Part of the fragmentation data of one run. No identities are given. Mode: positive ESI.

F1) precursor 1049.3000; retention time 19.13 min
398.8464:0.09
539.4079:0.11
685.1322:0.14
728.5117:0.20
783.5536:0.10
791.3126:0.09
809.6355:0.14
834.2488:0.17
849.3814:0.16
864.3434:0.22
867.6497:0.18
891.6508:0.09
931.6190:0.17
933.7365:0.35
947.6268:0.19
952.8989:0.14
963.9293:0.16
964.6335:0.75
972.6028:0.13
989.6591:0.21
990.5386:0.29
991.6365:0.26
993.7000:0.32
995.3628:0.30
997.9205:1.00
998.5647:0.13
1005.1477:0.14
1006.0436:0.09
1011.1948:0.19
1012.0456:0.20
1013.4329:0.42
1014.2247:0.23
1017.6511:0.10
1031.0015:0.63
1032.0726:0.50
1033.3134:0.18

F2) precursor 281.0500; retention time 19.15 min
123.1020:0.10
141.1387:0.09
142.1209:0.05
148.9918:0.10
150.0983:0.07
168.1834:0.15
169.0502:0.03
178.1263:0.05
185.1610:0.04
191.0359:0.10
198.1615:0.07
199.1689:0.04
205.0588:0.37
207.1814:0.92
221.0282:0.03
235.1522:0.12
245.3105:0.20
255.0306:0.07
262.3034:0.23
263.3254:1.00
264.2592:0.18
264.9784:0.41
266.2603:0.19
267.0230:0.08
269.0666:0.07

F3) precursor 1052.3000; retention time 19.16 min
334.3278:0.09
611.3143:0.12
613.3406:0.13
669.4101:0.12
670.4659:0.12
701.2314:0.11
707.4973:0.19
728.7937:0.08
754.7501:0.09
780.6739:0.21
806.7599:0.40
812.7237:0.19
830.6424:0.26
873.0945:0.12
882.6661:0.12
909.5933:0.09
911.7040:0.10
915.2957:0.24
924.5685:0.15
932.5045:0.17
934.5652:0.29
936.6272:0.43
952.7011:0.11
956.5176:0.11
967.6035:0.21
979.9661:0.11
991.3462:0.11
992.6868:0.46
993.8197:0.29
994.5788:1.00
1001.6003:0.33
1014.4875:0.20
1016.5595:0.11
1017.1766:0.11
1034.7075:0.15
1035.7863:0.21

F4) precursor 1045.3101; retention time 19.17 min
228.0284:0.04
396.9797:0.04
451.1060:0.03
542.9620:0.04
754.7227:0.04
782.6171:0.04
792.3760:0.03
812.5933:0.05
832.0369:0.06
906.5481:0.13
917.5477:0.05
927.5513:0.03
929.5309:0.07
962.5443:0.04
971.8706:0.07
985.3849:0.09
986.8901:0.05
987.6202:0.09
994.0920:1.00
994.8965:0.06
995.7057:0.03
1009.9272:0.33
1012.4254:0.06
1029.1791:0.06
1036.6335:0.06

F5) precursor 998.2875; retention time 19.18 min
147.0656:0.06
149.0448:0.15
207.0320:0.06
221.0843:0.09
223.0638:0.12
225.0424:0.10
266.9987:0.31
281.0511:0.45
285.0097:0.31
299.0614:0.17
324.9888:0.03
326.9659:0.05
341.0176:0.63
355.0701:1.00
359.0284:0.28
371.1023:0.03
415.0355:0.06
429.0886:0.10

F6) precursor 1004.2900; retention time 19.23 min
988.2234:0.63
989.2134:1.00
1002.7347:0.76

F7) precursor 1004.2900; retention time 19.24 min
282.9883:0.19
342.9725:0.08
356.9995:0.25
358.0730:0.14
358.9642:0.10
373.1047:0.11
374.0940:0.08
429.1206:0.10
430.0909:0.08
431.0560:0.29
432.0372:0.24
433.1233:0.19
447.1405:0.09
505.0651:0.21
506.0391:0.21
507.0643:0.26
508.0949:0.11
968.5862:0.60
969.2487:1.00

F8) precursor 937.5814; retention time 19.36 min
313.1194:0.05
369.1823:0.11
391.2245:0.06
557.2076:0.11
579.3809:1.00
580.3837:0.21
613.2690:0.45
614.2742:0.07
669.3308:0.44
670.3360:0.09
823.4688:0.06
879.5303:0.11

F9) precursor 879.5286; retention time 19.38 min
181.0264:0.11
283.1098:0.04
313.1204:0.20
369.1831:0.31
370.1866:0.05
391.2250:0.22
392.2288:0.04
523.3194:0.03
557.2079:0.27
558.2105:0.06
579.3820:1.00
580.3856:0.30
613.2700:0.55
614.2735:0.15
669.3326:0.28
670.3374:0.09

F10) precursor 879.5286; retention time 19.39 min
579.4343:1.00
580.1590:0.06
613.3000:0.13
669.3937:0.34
823.5059:0.33

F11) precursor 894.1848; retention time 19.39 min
147.0657:0.32
149.0449:0.57
207.0319:0.04
221.0845:0.39
225.0433:0.09
239.0949:0.08
266.9989:0.04
281.0510:0.20
285.0087:0.03
299.0624:0.08
326.9654:0.07
341.0192:0.08
344.9774:0.04
355.0685:0.04
400.9851:0.18
460.9519:0.28
475.0013:0.07
534.9700:0.47
594.9369:0.58
608.9899:0.09
652.9197:0.03
668.9562:1.00
781.3777:0.03
837.4511:0.03
838.4602:0.03

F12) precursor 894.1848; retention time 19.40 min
756.9966:0.09
845.0178:0.33
859.0643:1.00
860.9896:0.14
876.2627:0.07
877.0919:0.40

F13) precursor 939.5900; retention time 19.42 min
369.1833:0.09
370.1849:0.04
391.2261:0.06
392.2276:0.05
557.2079:0.08
558.2100:0.10
559.2166:0.04
579.3803:0.49
580.3836:1.00
581.3873:0.54
613.2679:0.20
614.2715:0.41
615.2756:0.19
669.3315:0.17
670.3362:0.40
671.3375:0.22
690.9287:0.04
824.4590:0.04
825.4650:0.06
880.5338:0.08
881.5458:0.11

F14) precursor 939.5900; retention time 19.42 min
879.7141:0.13
880.5872:1.00
881.5327:0.48

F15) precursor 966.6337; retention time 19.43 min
112.0283:0.04
149.0433:0.05
163.7985:0.03
220.8578:0.04
249.1003:0.03
305.6668:0.03
313.1203:0.07
342.8296:0.03
369.1827:0.07
402.9778:0.04
433.2972:0.04
495.5741:0.04
557.1985:0.09
579.3813:1.00
579.8047:0.04
580.3837:0.10
613.2687:0.40
614.2830:0.05
669.3302:0.45
790.8994:0.08
879.5344:0.11
931.3950:0.03
956.0921:0.03

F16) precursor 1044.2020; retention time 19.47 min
902.5690:0.03
905.1821:0.17
985.8806:0.04
992.5284:0.26
993.1483:1.00
1008.9566:0.48

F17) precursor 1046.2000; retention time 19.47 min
806.6230:0.03
906.9645:0.11
994.4301:0.14
995.1035:1.00
1010.4758:0.16
1011.2308:0.24
1013.0375:0.03
1028.9584:0.06

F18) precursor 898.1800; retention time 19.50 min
761.1920:0.04
768.6821:0.03
774.1191:0.04
775.0777:0.17
789.0099:0.06
790.1408:0.06
791.1183:0.34
849.0748:0.24
862.3714:0.07
863.2089:0.44
865.0784:0.14
879.8542:0.15
881.0134:1.00
881.7075:0.10

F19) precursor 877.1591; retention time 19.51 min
401.0926:0.05
478.3816:0.10
490.3674:0.03
528.4829:0.07
535.2130:0.05
584.3259:0.04
595.0386:0.03
620.3398:0.06
621.3683:0.03
658.6794:0.03
669.0837:0.06
683.0647:0.07
684.0500:0.04
757.1769:0.12
771.0774:1.00
787.0610:0.65
787.8670:0.03
788.9318:0.21
789.9023:0.11
791.8811:0.04
795.7139:0.03
806.8021:0.05
808.7794:0.05
816.6465:0.05
817.7415:0.06
818.6917:0.07
819.7429:0.07
839.7120:0.04
840.7794:0.18
841.6451:0.22
845.1878:0.21
848.4886:0.04
859.1592:0.55
860.4108:0.12
861.3763:0.05
867.2865:0.03

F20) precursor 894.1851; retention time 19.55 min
771.0707:0.26
786.9756:0.46
845.1724:0.12
859.1305:0.20
861.0466:0.06
875.7964:0.09
877.0508:1.00
878.2394:0.03

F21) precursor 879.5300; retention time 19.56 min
579.4393:1.00
613.2875:0.09
669.3734:0.25
823.5173:0.26

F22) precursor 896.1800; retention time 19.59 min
772.1670:0.04
773.1087:0.28
787.1521:0.04
788.1465:0.10
789.0599:0.51
847.0507:0.14
861.0573:0.17
863.1117:0.06
878.5025:0.32
879.1888:1.00

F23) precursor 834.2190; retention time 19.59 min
146.9820:0.04
149.0450:0.04
184.0733:0.65
207.0324:0.06
223.0637:0.26
225.0430:0.09
266.9991:0.20
281.0511:0.45
285.0096:0.21
297.0822:0.03
299.0616:0.18
341.0176:0.28
355.0700:1.00
359.0287:0.10
371.1007:0.04
429.0887:0.08
650.5206:0.04

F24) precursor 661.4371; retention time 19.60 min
437.1877:0.03
493.2503:0.35
549.3127:1.00
605.3754:0.97
661.4384:0.39

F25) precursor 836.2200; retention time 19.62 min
149.0450:0.09
184.0733:0.76
185.0770:0.08
207.0321:0.10
223.0636:0.37
224.0641:0.06
225.0456:0.14
266.9991:0.20
267.9996:0.05
268.9963:0.11
281.0511:0.55
282.0515:0.18
283.0485:0.18
285.0097:0.25
286.0081:0.08
287.0055:0.08
299.0618:0.23
300.0629:0.05
301.0596:0.07
341.0173:0.23
342.0185:0.11
343.0160:0.13
355.0700:1.00
356.0705:0.40
357.0676:0.63
359.0288:0.10
360.0274:0.03
361.0238:0.07
371.1065:0.03
372.1030:0.03
373.0978:0.04
429.0892:0.04
431.0872:0.05

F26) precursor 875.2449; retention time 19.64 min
528.3511:0.03
602.3965:0.04
603.4567:0.03
604.3073:0.05
691.4675:0.06
741.4542:0.05
754.5831:0.04
757.4600:0.04
775.3513:0.05
787.4898:0.05
788.9022:0.08
789.5333:1.00
790.6558:0.59
799.0677:0.05
806.7988:0.04
814.5952:0.08
815.5978:0.22
816.5663:0.42
817.5164:0.44
819.6413:0.04
833.5214:0.04
837.5571:0.07
839.0645:0.16
839.9742:0.05
848.3212:0.04
856.5417:0.06
857.7050:0.17
859.3199:0.09

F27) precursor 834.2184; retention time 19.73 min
124.9997:0.04
146.9819:0.16
184.0734:1.00
207.0331:0.05
223.0637:0.22
225.0430:0.09
266.9991:0.20
281.0511:0.39
285.0094:0.16
299.0621:0.15
341.0177:0.24
355.0701:0.80
359.0281:0.10
371.1013:0.04
429.0863:0.05
628.5405:0.04
650.5196:0.15

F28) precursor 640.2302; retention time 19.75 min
237.0121:1.00
311.0404:0.15
355.0659:0.04
370.9762:0.13
385.0227:0.06
459.1324:0.04

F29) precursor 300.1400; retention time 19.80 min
82.1045:0.35
97.0979:0.44
98.9642:0.21
103.1376:0.49
114.1313:0.22
153.0760:0.19
153.8348:0.42
168.0107:0.08
180.9785:0.13
188.2003:0.31
198.0858:0.44
199.1218:0.67
202.0845:0.23
206.1259:0.16
208.2595:0.31
212.0846:0.59
220.2296:0.13
239.8306:0.23
241.1135:0.31
245.2327:0.54
254.9060:0.34
258.1192:0.71
264.2109:0.54
265.2023:0.36
283.2595:1.00

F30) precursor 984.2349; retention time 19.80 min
134.0231:0.07
147.0658:0.36
149.0450:0.65
207.0298:0.08
209.9832:0.06
221.0843:0.39
225.0426:0.14
266.9991:0.17
281.0510:0.63
285.0102:0.22
299.0613:0.21
326.9626:0.15
341.0186:0.55
344.9776:0.07
355.0703:0.70
359.0291:0.21
374.2981:0.07
400.9846:1.00
415.0356:0.36
418.9976:0.21
429.0883:0.08
460.9518:0.38
475.0030:0.65
489.0564:0.15
534.9695:0.14
590.7162:0.07
625.4248:0.35
626.4362:0.07
661.3897:0.07
731.4827:0.10
749.3815:0.06
866.5094:0.09
921.3475:0.06
924.5847:0.35
925.5838:0.57
926.5960:0.22

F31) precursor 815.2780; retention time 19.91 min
136.9502:0.08
146.9813:0.24
153.9754:0.08
194.2359:0.09
333.3124:0.09
369.6866:0.09
592.4053:0.10
796.5766:1.00
797.5768:0.47

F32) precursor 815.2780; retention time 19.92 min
184.1319:0.04
347.2859:0.04
472.3375:0.05
489.2538:0.06
537.5775:0.03
628.4788:0.03
632.5167:0.04
634.9951:0.03
669.5244:0.04
674.6906:0.06
686.8087:0.05
689.0370:0.03
711.2465:0.04
729.4561:0.03
730.1562:0.07
740.7278:0.06
755.5159:1.00
756.4208:0.83
757.3016:0.37
758.2016:0.05
771.8988:0.06
773.5273:0.05
777.9044:0.04
779.4568:0.08
796.6148:0.67
797.5788:0.70

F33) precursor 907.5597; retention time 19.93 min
181.0262:0.07
313.1201:0.15
369.1828:0.23
419.2562:0.16
551.3508:0.03
557.2070:0.25
607.4125:1.00
613.2689:0.51
669.3317:0.29

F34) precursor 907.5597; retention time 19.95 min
607.4102:1.00
613.2866:0.09
669.3763:0.25
851.5314:0.26

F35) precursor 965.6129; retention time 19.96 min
414.8259:0.05
461.1270:0.05
669.0617:0.18
743.0306:0.24
744.0610:0.12
790.3408:0.07
791.6180:0.18
802.9496:0.08
803.9630:0.05
807.7007:0.05
829.5978:0.06
832.4949:0.09
833.7029:0.16
835.1876:0.06
844.7487:0.06
845.5088:0.05
849.5373:0.36
851.5272:0.06
867.3566:0.05
876.9238:0.76
877.9294:0.43
880.5858:0.18
904.7441:0.13
905.6694:0.37
906.4809:0.24
907.5064:1.00
908.4762:0.05
915.4863:0.09
922.7255:0.11
928.5527:0.08
929.6738:0.26
936.4238:0.06
946.7019:0.16
947.5973:0.33
948.5926:0.27
957.4164:0.06

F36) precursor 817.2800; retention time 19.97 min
97.1014:0.10
111.1180:0.07
124.9066:0.06
146.9816:1.00
175.1400:0.06
430.2392:0.06
436.9226:0.06
559.1879:0.05
585.1487:0.07
600.6946:0.06
611.5417:0.16
612.5471:0.24
633.5184:0.66
634.5237:0.54
656.4545:0.06
728.9214:0.13
757.5152:0.57
758.5172:0.71
760.2733:0.06

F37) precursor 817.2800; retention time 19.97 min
623.0595:0.07
697.0934:0.06
711.0379:0.29
727.0738:0.16
757.4698:1.00
758.4691:0.65
785.1434:0.09
799.1082:0.10

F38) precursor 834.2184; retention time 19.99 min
127.9961:0.05
131.1414:0.05
146.0932:0.06
146.9816:0.77
147.9870:0.06
153.9110:0.05
184.0733:0.72
197.8310:0.06
282.0273:0.06
334.1429:0.06
439.2735:0.06
573.9453:0.05
618.2036:0.06
628.5369:0.27
629.5349:0.09
649.5165:0.13
650.5204:1.00
651.5236:0.30
774.5101:0.19

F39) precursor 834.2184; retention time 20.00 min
650.5676:0.15
651.5574:0.05
672.6702:0.03
711.1686:0.04
727.0526:0.07
773.6765:0.16
774.5414:1.00
775.5599:0.27
785.1498:0.04
799.3077:0.03
801.1383:0.03
817.0377:0.56

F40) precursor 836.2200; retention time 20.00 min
145.9104:0.07
184.0733:1.00
189.9497:0.05
309.2832:0.05
380.2809:0.06
403.9804:0.06
469.6739:0.07
511.8316:0.05
566.5121:0.07
673.0828:0.06

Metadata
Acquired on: LTQ Velos ETD
Study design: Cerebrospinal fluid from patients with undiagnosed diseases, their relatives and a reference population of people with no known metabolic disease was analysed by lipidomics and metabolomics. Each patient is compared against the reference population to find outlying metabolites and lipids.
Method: LC-MS/MS lipidomics, positive mode
Run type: pooled QC
Title: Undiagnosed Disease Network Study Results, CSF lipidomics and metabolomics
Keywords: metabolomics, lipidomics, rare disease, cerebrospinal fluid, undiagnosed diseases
